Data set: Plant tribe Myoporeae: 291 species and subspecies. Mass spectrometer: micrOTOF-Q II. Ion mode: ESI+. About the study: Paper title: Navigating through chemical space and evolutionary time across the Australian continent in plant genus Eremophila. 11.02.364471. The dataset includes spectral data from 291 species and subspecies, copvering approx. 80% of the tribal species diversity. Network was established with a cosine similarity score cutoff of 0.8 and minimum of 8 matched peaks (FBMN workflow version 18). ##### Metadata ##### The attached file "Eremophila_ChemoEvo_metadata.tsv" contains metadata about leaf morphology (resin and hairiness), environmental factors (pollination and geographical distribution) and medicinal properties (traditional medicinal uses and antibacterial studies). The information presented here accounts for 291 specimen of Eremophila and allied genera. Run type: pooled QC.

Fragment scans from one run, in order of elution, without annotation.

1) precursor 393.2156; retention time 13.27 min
m/z 83.049  15; 95.049  67; 95.086  16; 119.086  27; 133.103  43; 173.129  21; 175.150  37; 191.145  51; 192.154  19; 201.127  63; 202.129  11; 203.145  16; 209.156  11; 219.138  66; 220.144  11; 251.162  23; 255.158  14; 297.171  72; 298.162  19; 315.193  17; 376.260  100; 377.260  24

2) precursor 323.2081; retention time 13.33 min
m/z 67.053  28; 69.070  53; 79.055  29; 81.069  97; 83.086  44; 91.055  52; 93.070  66; 95.086  100; 105.071  38; 107.086  55; 109.102  59; 117.069  23; 119.086  49; 121.101  57; 123.081  36; 123.116  57; 131.084  40; 133.101  61; 145.101  53; 147.115  47; 159.119  31; 175.146  24

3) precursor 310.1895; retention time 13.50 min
m/z 81.070  73; 93.070  17; 95.087  42; 105.071  29; 107.085  48; 109.102  53; 111.044  18; 119.086  27; 123.082  29; 131.085  38; 133.103  48; 135.118  58; 145.101  25; 151.075  45; 159.080  50; 173.095  52; 173.128  25; 177.090  40; 187.151  46; 191.106  26; 215.144  100; 233.152  59

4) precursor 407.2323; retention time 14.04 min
m/z 81.070  100; 93.070  26; 95.085  60; 105.070  18; 107.087  33; 109.066  48; 109.102  31; 119.085  34; 121.100  34; 123.116  26; 133.102  25; 135.116  33; 137.095  38; 145.101  22; 147.115  22; 159.116  26; 161.135  32; 173.129  15; 179.141  20; 201.162  25; 267.210  20; 303.232  33

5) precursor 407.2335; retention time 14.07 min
m/z 81.070  100; 93.071  22; 95.086  69; 107.086  42; 109.065  67; 109.100  36; 119.086  27; 121.101  33; 123.117  22; 133.102  30; 135.117  36; 137.096  39; 145.102  25; 147.117  29; 149.132  24; 159.118  22; 161.133  27; 173.132  23; 175.148  23; 201.163  30; 267.212  23; 303.233  32

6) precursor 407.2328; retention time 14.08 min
m/z 69.069  21; 81.070  100; 93.070  23; 95.086  60; 105.070  21; 107.086  46; 109.065  59; 109.101  29; 119.085  22; 121.101  29; 123.116  23; 133.101  32; 135.118  31; 137.096  40; 147.117  25; 149.133  21; 159.117  23; 161.132  34; 175.148  20; 201.164  24; 267.210  22; 303.233  31

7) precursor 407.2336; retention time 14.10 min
m/z 69.070  17; 81.070  100; 93.070  18; 95.086  58; 105.069  19; 107.085  41; 109.065  54; 109.101  26; 119.085  22; 121.100  29; 123.117  22; 133.101  29; 135.116  33; 137.096  37; 145.101  19; 147.116  23; 159.118  18; 161.133  28; 175.148  19; 179.142  18; 201.163  28; 303.233  25

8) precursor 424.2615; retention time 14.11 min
m/z 69.070  28; 81.071  88; 93.072  23; 95.086  47; 107.086  46; 109.065  68; 109.101  31; 119.087  25; 121.104  31; 123.115  44; 135.115  39; 137.098  29; 149.132  28; 159.117  25; 161.133  45; 163.146  27; 173.130  26; 179.143  28; 201.163  41; 267.212  34; 285.220  41; 303.232  100

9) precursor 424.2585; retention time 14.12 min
m/z 81.070  70; 95.086  37; 107.086  38; 109.068  51; 109.102  27; 121.104  27; 123.119  33; 125.095  21; 133.102  29; 135.120  34; 137.097  44; 145.104  24; 147.117  22; 159.116  33; 161.131  47; 173.135  24; 175.149  32; 179.141  32; 267.209  49; 285.224  49; 303.227  100; 304.235  22

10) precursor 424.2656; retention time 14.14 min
m/z 81.069  100; 95.085  87; 107.085  59; 109.065  54; 109.101  41; 121.102  29; 123.117  46; 125.097  34; 133.101  61; 135.114  35; 137.093  43; 145.099  39; 147.114  30; 149.130  31; 159.113  33; 161.131  45; 175.149  33; 179.141  45; 201.164  46; 267.212  56; 285.220  41; 303.234  87

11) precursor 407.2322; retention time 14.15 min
m/z 69.069  19; 81.070  100; 93.071  23; 95.086  60; 105.070  20; 107.086  47; 109.064  60; 109.101  30; 119.086  17; 121.101  30; 123.116  27; 133.101  30; 135.117  32; 137.096  40; 145.101  21; 147.117  23; 159.116  22; 161.132  31; 175.147  22; 201.163  27; 267.210  21; 303.232  28

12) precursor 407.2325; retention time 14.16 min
m/z 81.070  100; 93.070  22; 95.085  67; 105.070  20; 107.085  42; 109.065  52; 109.101  30; 119.085  20; 121.101  33; 123.080  21; 123.117  26; 133.102  28; 135.116  29; 137.097  38; 145.102  20; 147.117  28; 159.116  23; 161.132  25; 175.148  19; 201.163  26; 267.210  20; 303.232  34

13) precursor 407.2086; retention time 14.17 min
m/z 81.070  100; 93.070  21; 95.085  64; 105.070  21; 107.086  45; 109.065  61; 109.101  28; 119.086  21; 121.101  36; 123.116  27; 133.101  31; 135.116  32; 137.095  38; 145.101  19; 147.117  26; 159.117  21; 161.132  34; 173.133  21; 175.147  23; 201.163  32; 267.213  24; 303.232  29

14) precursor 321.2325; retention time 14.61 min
m/z 67.056  31; 69.070  38; 81.070  100; 83.086  30; 91.054  45; 93.069  59; 95.086  89; 97.064  30; 105.071  46; 107.085  51; 109.102  59; 119.086  50; 121.101  40; 123.115  54; 131.084  38; 133.102  62; 135.117  36; 145.105  38; 147.114  44; 159.119  28; 161.134  31; 175.147  33

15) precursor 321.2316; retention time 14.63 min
m/z 67.055  37; 69.069  43; 79.054  29; 81.069  98; 83.086  45; 91.054  46; 93.071  85; 95.086  100; 97.066  30; 105.070  71; 107.086  74; 109.101  90; 119.085  76; 121.100  63; 123.116  56; 133.101  66; 135.117  39; 143.085  29; 145.099  47; 147.118  51; 159.119  33; 161.132  32

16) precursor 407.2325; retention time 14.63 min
m/z 81.070  100; 91.054  27; 93.068  38; 95.085  66; 105.070  34; 107.085  71; 109.064  56; 109.101  47; 121.100  52; 123.117  33; 133.100  57; 135.118  38; 137.095  42; 145.103  39; 147.116  50; 159.116  33; 161.134  33; 173.132  28; 187.150  35; 201.164  54; 267.210  33; 303.229  39

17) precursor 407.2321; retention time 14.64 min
m/z 81.070  100; 83.085  24; 93.069  30; 95.085  68; 105.068  25; 107.085  41; 109.065  59; 109.101  40; 119.086  25; 121.103  34; 123.117  49; 133.102  38; 135.116  45; 137.096  43; 145.101  39; 147.117  37; 149.132  28; 159.117  38; 161.133  30; 201.164  35; 267.209  27; 303.232  36

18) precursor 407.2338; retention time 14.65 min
m/z 81.069  100; 83.086  20; 93.070  22; 95.085  65; 107.086  40; 109.065  52; 109.100  41; 119.086  20; 121.102  33; 123.116  31; 133.101  36; 135.119  35; 137.097  33; 145.103  26; 147.118  28; 159.115  31; 161.133  29; 173.133  21; 175.147  20; 187.148  19; 201.163  32; 303.234  30

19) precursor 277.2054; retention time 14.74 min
m/z 67.052  15; 69.068  24; 77.040  13; 79.054  82; 81.069  32; 82.072  6; 83.082  6; 91.053  33; 93.068  100; 95.085  27; 105.070  20; 107.086  43; 109.099  7; 110.101  7; 119.081  9; 121.101  40; 122.098  9; 133.102  8; 135.116  30; 147.116  9; 149.054  6; 149.130  12

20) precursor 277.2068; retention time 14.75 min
m/z 67.053  17; 69.069  14; 77.037  11; 79.055  43; 80.056  7; 81.070  39; 83.085  7; 91.055  16; 93.071  100; 94.071  11; 95.085  11; 105.069  14; 107.087  33; 108.094  9; 109.104  8; 119.083  9; 121.101  27; 123.082  10; 131.101  7; 135.117  23; 149.129  11; 175.150  7

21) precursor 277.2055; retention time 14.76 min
m/z 67.052  18; 77.037  18; 79.054  75; 81.071  32; 83.085  8; 91.056  32; 92.063  7; 93.070  100; 94.071  6; 95.084  9; 95.110  6; 97.100  5; 105.067  5; 107.083  35; 108.112  5; 109.102  9; 113.069  6; 117.072  5; 119.090  11; 121.100  39; 133.101  10; 135.117  31

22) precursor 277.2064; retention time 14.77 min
m/z 67.054  16; 69.071  5; 77.038  10; 79.055  41; 80.058  8; 81.069  26; 83.049  5; 91.055  20; 93.070  100; 94.074  6; 95.085  21; 105.069  11; 107.085  39; 108.083  7; 109.101  12; 119.086  7; 121.101  27; 123.081  5; 133.100  9; 135.117  25; 147.113  6; 149.129  9

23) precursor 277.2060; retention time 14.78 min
m/z 67.055  27; 69.069  9; 77.036  17; 79.054  72; 80.056  5; 81.069  24; 91.054  22; 92.054  5; 93.070  100; 94.071  9; 95.089  14; 105.068  11; 107.085  43; 109.104  8; 119.085  14; 121.102  22; 129.134  4; 133.098  10; 135.115  29; 137.093  4; 149.129  4

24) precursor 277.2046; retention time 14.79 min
m/z 67.056  12; 71.048  6; 77.038  16; 79.054  67; 81.069  35; 91.055  33; 93.070  100; 94.072  15; 95.085  22; 97.063  7; 97.101  9; 105.070  17; 107.088  35; 108.091  7; 109.104  10; 119.086  7; 121.102  28; 133.103  7; 135.117  19; 147.118  8; 149.130  10; 171.112  5

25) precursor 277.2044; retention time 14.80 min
m/z 67.056  15; 69.071  15; 77.036  25; 79.054  85; 81.069  36; 83.050  6; 83.087  8; 91.055  36; 93.070  100; 94.075  14; 95.087  22; 97.067  8; 105.069  17; 107.087  53; 109.102  12; 119.089  8; 121.102  45; 135.117  33; 136.127  9; 143.087  12; 147.116  8; 149.132  7

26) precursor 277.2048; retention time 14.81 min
m/z 67.055  17; 69.069  9; 73.059  6; 77.038  20; 79.054  60; 81.070  21; 83.082  10; 91.055  27; 93.070  100; 94.072  9; 95.087  25; 96.092  6; 97.098  8; 107.085  48; 109.100  8; 119.084  11; 121.100  43; 122.102  6; 133.100  13; 135.116  21; 149.136  12; 163.146  7

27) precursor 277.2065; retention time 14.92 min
m/z 67.057  8; 69.069  14; 71.054  8; 77.038  26; 79.054  94; 81.070  26; 83.084  15; 91.054  35; 93.069  100; 94.074  15; 95.084  20; 105.045  9; 105.070  12; 107.086  60; 108.089  8; 109.098  13; 113.060  7; 117.070  7; 119.089  8; 121.102  35; 133.098  14; 135.114  29

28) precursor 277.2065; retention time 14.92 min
m/z 67.053  26; 69.070  16; 77.041  16; 79.054  69; 81.030  4; 81.069  34; 83.078  4; 91.054  36; 93.070  100; 94.077  10; 95.086  19; 97.102  6; 105.069  15; 107.086  45; 109.100  8; 119.089  4; 120.087  4; 121.100  34; 133.105  10; 135.117  27; 149.137  4; 161.127  5

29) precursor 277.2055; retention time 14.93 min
m/z 67.055  17; 69.069  13; 77.039  14; 79.053  57; 80.058  5; 81.071  23; 91.054  21; 93.070  100; 94.072  10; 95.086  20; 105.070  10; 107.085  30; 108.085  5; 109.101  14; 119.085  13; 121.101  27; 122.105  5; 123.115  6; 133.105  10; 135.116  23; 147.113  7; 149.134  6

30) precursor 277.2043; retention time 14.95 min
m/z 67.055  25; 69.071  15; 77.038  17; 79.054  81; 80.057  7; 81.072  34; 83.087  8; 91.056  20; 93.070  100; 94.074  15; 95.088  23; 105.070  19; 107.084  45; 109.099  10; 119.083  9; 121.102  27; 131.087  6; 133.103  15; 135.114  20; 136.122  5; 149.130  10; 161.137  7

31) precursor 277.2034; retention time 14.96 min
m/z 67.055  25; 69.071  21; 77.040  19; 79.056  45; 81.070  30; 83.081  6; 91.055  26; 93.071  100; 94.077  7; 95.086  21; 96.086  6; 97.062  5; 105.068  28; 107.086  42; 108.089  5; 109.104  8; 119.084  9; 121.099  55; 131.090  10; 133.098  7; 135.119  27; 147.116  17

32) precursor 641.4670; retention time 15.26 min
m/z 81.069  5; 95.084  5; 105.070  3; 109.101  4; 119.086  4; 121.101  6; 123.117  5; 147.119  7; 149.131  4; 153.092  3; 159.118  6; 161.134  6; 201.161  7; 233.152  3; 247.172  6; 257.225  71; 258.230  12; 275.238  6; 285.222  13; 286.226  3; 303.232  100; 304.234  21

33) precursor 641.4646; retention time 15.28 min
m/z 81.070  4; 95.085  4; 107.086  2; 109.102  4; 121.103  5; 123.116  3; 147.118  6; 149.134  3; 159.118  4; 161.134  6; 163.149  3; 175.147  3; 201.167  6; 233.155  3; 247.170  7; 257.226  71; 258.230  12; 259.241  2; 275.239  4; 285.221  12; 303.233  100; 304.235  20

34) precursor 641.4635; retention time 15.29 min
m/z 81.070  4; 95.085  3; 107.086  3; 109.101  5; 121.100  6; 123.117  3; 147.117  8; 149.133  4; 153.090  3; 159.116  5; 161.132  6; 175.148  3; 201.166  5; 233.155  3; 247.170  7; 257.227  69; 258.231  14; 275.235  5; 285.223  12; 286.224  3; 303.233  100; 304.235  21

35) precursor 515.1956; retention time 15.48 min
m/z 213.130  6; 219.146  5; 283.062  100; 284.068  17; 285.079  14; 287.183  6; 395.062  7

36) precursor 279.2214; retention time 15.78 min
m/z 67.055  100; 69.071  6; 79.053  10; 81.014  6; 81.069  98; 83.095  6; 93.071  11; 95.086  68; 96.088  12; 105.074  6; 107.088  9; 109.102  25; 121.100  8; 123.118  10; 163.104  5

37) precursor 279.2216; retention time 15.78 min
m/z 67.054  86; 68.056  4; 69.072  5; 81.070  100; 82.077  6; 83.088  5; 91.052  6; 93.067  10; 95.085  64; 97.090  6; 107.085  8; 109.101  19; 121.068  5; 121.098  5; 123.118  9; 135.079  6; 135.115  6; 137.133  6; 149.135  6; 159.113  6; 173.127  5; 271.800  10

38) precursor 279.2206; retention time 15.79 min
m/z 65.039  4; 67.054  78; 69.072  10; 79.053  16; 81.070  100; 82.074  7; 83.083  9; 91.055  4; 93.069  16; 94.072  4; 95.085  58; 96.089  8; 107.087  15; 109.100  30; 121.103  9; 123.122  11; 131.084  11; 135.118  9; 137.130  7; 145.105  7; 149.096  6; 159.116  5

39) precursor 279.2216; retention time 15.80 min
m/z 65.038  5; 67.054  81; 69.069  6; 79.053  9; 80.055  4; 81.069  100; 82.070  8; 83.085  4; 93.069  14; 95.085  86; 97.063  5; 107.085  10; 109.101  21; 121.100  11; 123.123  5; 127.080  6; 131.084  9; 135.115  5; 137.133  9; 145.100  4; 149.094  5; 163.147  4

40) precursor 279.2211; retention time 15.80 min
m/z 67.054  66; 68.057  7; 79.055  10; 81.069  100; 82.076  5; 83.085  6; 85.064  6; 88.055  4; 93.069  11; 95.085  74; 96.088  10; 107.085  12; 109.100  22; 121.099  13; 123.115  15; 124.137  6; 137.131  5; 147.115  5; 149.134  5; 151.145  4; 159.118  5; 187.146  6

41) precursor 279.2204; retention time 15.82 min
m/z 67.054  81; 68.060  6; 69.068  12; 81.070  100; 82.077  6; 83.089  6; 93.073  14; 95.085  77; 96.090  12; 107.085  14; 109.101  24; 110.102  5; 119.086  5; 121.101  5; 123.115  10; 124.125  6; 131.091  5; 135.118  12; 137.128  10; 150.131  5; 151.144  5; 159.115  6

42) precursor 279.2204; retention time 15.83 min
m/z 67.055  74; 69.071  6; 79.057  6; 81.071  100; 82.072  5; 83.053  5; 83.086  6; 93.071  12; 95.086  93; 96.091  12; 107.087  10; 109.100  25; 121.104  8; 123.117  10; 125.099  6; 159.115  5; 173.130  5

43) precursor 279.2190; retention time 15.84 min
m/z 65.037  6; 66.043  5; 67.053  94; 79.052  16; 81.070  100; 82.071  5; 93.070  11; 95.086  68; 107.086  16; 109.099  30; 117.067  6; 121.104  8; 123.118  6; 135.078  7; 135.122  6; 145.102  7; 173.132  15

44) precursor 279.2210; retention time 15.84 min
m/z 67.054  71; 68.056  5; 69.070  14; 71.047  5; 79.054  10; 81.069  100; 82.072  8; 91.057  5; 93.070  14; 95.086  92; 96.091  11; 107.085  12; 109.102  16; 117.077  6; 121.059  4; 121.101  6; 123.120  9; 124.138  5; 131.083  5; 145.103  5; 149.135  7

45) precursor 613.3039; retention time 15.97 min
m/z 95.084  8; 109.101  13; 121.095  8; 131.049  100; 132.050  13; 135.050  11; 135.126  7; 145.111  9; 147.120  12; 159.132  7; 161.137  9; 163.039  55; 201.163  18; 257.220  36; 258.231  7; 267.206  8; 285.221  49; 286.230  12; 293.082  8; 293.129  10; 311.088  32; 447.336  7

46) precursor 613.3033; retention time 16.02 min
m/z 105.080  6; 109.108  6; 131.049  100; 132.053  14; 135.042  9; 135.115  7; 147.120  6; 163.039  52; 163.141  5; 164.040  9; 187.148  6; 189.169  5; 201.159  5; 211.162  6; 229.191  7; 257.227  23; 258.233  5; 267.215  7; 285.222  45; 297.169  5; 311.088  26; 312.098  7

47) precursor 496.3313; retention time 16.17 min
m/z 86.097  6; 104.106  53; 105.114  6; 181.019  5; 184.074  100; 258.101  6; 313.283  5; 478.323  9; 496.337  33

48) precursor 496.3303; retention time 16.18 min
m/z 86.097  5; 104.108  58; 105.107  7; 184.074  100; 184.126  9; 185.073  7; 315.180  5; 374.255  5; 478.322  9

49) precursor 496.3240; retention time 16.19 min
m/z 104.107  44; 124.994  7; 184.073  100; 184.158  6; 185.076  9; 257.142  7; 313.270  8; 463.346  5; 478.321  12; 479.345  6

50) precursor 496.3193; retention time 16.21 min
m/z 60.079  5; 104.106  85; 105.108  6; 125.000  5; 184.073  100; 313.280  5; 478.328  11; 479.336  5

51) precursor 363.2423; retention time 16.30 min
m/z 69.069  17; 79.052  20; 81.070  100; 95.085  59; 107.086  31; 109.064  39; 109.099  34; 119.086  21; 121.100  27; 123.082  17; 123.115  27; 131.085  16; 133.100  24; 135.116  19; 137.096  25; 145.102  20; 147.119  20; 159.116  23; 161.133  18; 201.162  16; 267.212  17; 303.227  19

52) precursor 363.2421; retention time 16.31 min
m/z 81.069  100; 93.071  23; 95.085  59; 105.069  18; 107.085  38; 109.064  47; 109.102  27; 119.083  20; 121.103  28; 123.080  15; 123.115  17; 133.101  22; 135.116  27; 137.098  28; 145.101  17; 147.118  21; 151.112  15; 159.119  19; 161.130  27; 179.142  16; 201.162  22; 267.213  15

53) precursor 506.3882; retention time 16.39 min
m/z 282.200  5; 506.393  100

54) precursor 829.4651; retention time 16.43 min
m/z 161.132  6; 199.143  8; 267.211  9; 283.199  6; 285.217  18; 301.213  12; 302.219  6; 303.230  100; 304.232  29; 319.226  5; 491.227  12; 509.258  7; 511.308  5

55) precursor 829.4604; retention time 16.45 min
m/z 109.072  4; 121.097  4; 159.142  3; 163.149  3; 172.143  4; 175.149  3; 191.139  3; 207.138  4; 259.203  3; 261.225  3; 267.211  11; 283.210  3; 285.228  15; 286.224  6; 301.223  8; 302.226  5; 303.236  100; 304.233  19; 319.229  3; 405.224  4; 491.228  5; 492.230  4

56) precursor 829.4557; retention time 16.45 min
m/z 81.073  4; 97.059  3; 123.116  3; 135.117  3; 149.123  4; 188.150  3; 227.175  5; 259.200  5; 267.209  7; 275.233  3; 283.208  3; 285.221  14; 301.222  12; 303.229  100; 303.329  3; 304.232  23; 305.233  4; 319.236  3; 405.227  6; 406.257  3; 407.217  5; 491.242  7

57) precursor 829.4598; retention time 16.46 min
m/z 81.073  3; 119.085  3; 123.116  2; 133.098  2; 135.113  2; 135.150  2; 175.146  3; 257.230  2; 267.212  8; 285.223  15; 301.213  10; 302.213  3; 303.230  100; 304.236  18; 305.240  2; 319.234  3; 405.222  4; 406.223  4; 423.248  3; 491.237  9; 509.238  4; 726.497  2

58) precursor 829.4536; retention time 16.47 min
m/z 123.125  3; 137.095  4; 161.130  3; 175.150  3; 179.142  4; 187.149  3; 227.173  5; 257.219  3; 267.212  7; 275.236  3; 285.223  17; 301.219  6; 301.286  3; 303.232  100; 304.235  19; 305.222  4; 319.254  4; 405.229  6; 491.228  6; 765.900  3; 811.421  3; 829.449  3

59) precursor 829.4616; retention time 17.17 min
m/z 81.068  4; 135.115  5; 177.125  6; 183.126  4; 227.139  10; 259.201  5; 267.228  5; 268.231  5; 283.206  13; 285.228  10; 301.216  66; 302.216  18; 303.234  100; 304.235  18; 319.226  10; 365.390  6; 387.205  9; 405.226  10; 405.378  4; 407.240  5; 491.221  6; 725.462  9

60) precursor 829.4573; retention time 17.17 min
m/z 159.119  5; 161.138  4; 215.144  4; 223.165  4; 257.220  5; 267.205  7; 273.226  5; 283.208  12; 285.220  11; 301.216  63; 302.224  24; 303.231  100; 304.240  16; 319.229  9; 387.218  4; 405.226  6; 407.243  6; 423.236  6; 491.224  6; 502.172  5; 725.472  9; 829.456  5

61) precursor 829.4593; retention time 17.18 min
m/z 81.067  8; 225.161  6; 267.210  6; 283.209  17; 284.206  5; 285.220  11; 301.215  71; 302.222  17; 303.234  100; 304.237  19; 319.220  8; 387.208  16; 387.263  7; 405.230  10; 406.220  6; 407.244  9; 423.239  5; 491.237  6; 492.224  5; 707.520  6; 725.461  10; 725.549  5

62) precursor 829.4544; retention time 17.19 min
m/z 121.099  5; 159.135  4; 203.144  4; 257.227  6; 265.197  5; 267.207  8; 283.204  17; 284.211  4; 285.221  10; 286.218  5; 301.216  66; 302.227  13; 303.233  100; 304.238  17; 319.228  8; 387.216  9; 405.223  13; 406.286  4; 407.274  5; 423.240  4; 491.239  10; 725.463  6

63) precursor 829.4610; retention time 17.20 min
m/z 81.070  5; 123.114  5; 133.101  3; 135.115  3; 267.215  10; 273.216  5; 283.208  14; 285.217  10; 301.216  69; 302.219  9; 303.232  100; 304.231  28; 319.228  7; 387.211  9; 388.266  4; 405.223  12; 405.302  4; 406.241  4; 407.236  6; 491.224  8; 492.227  4; 725.483  3
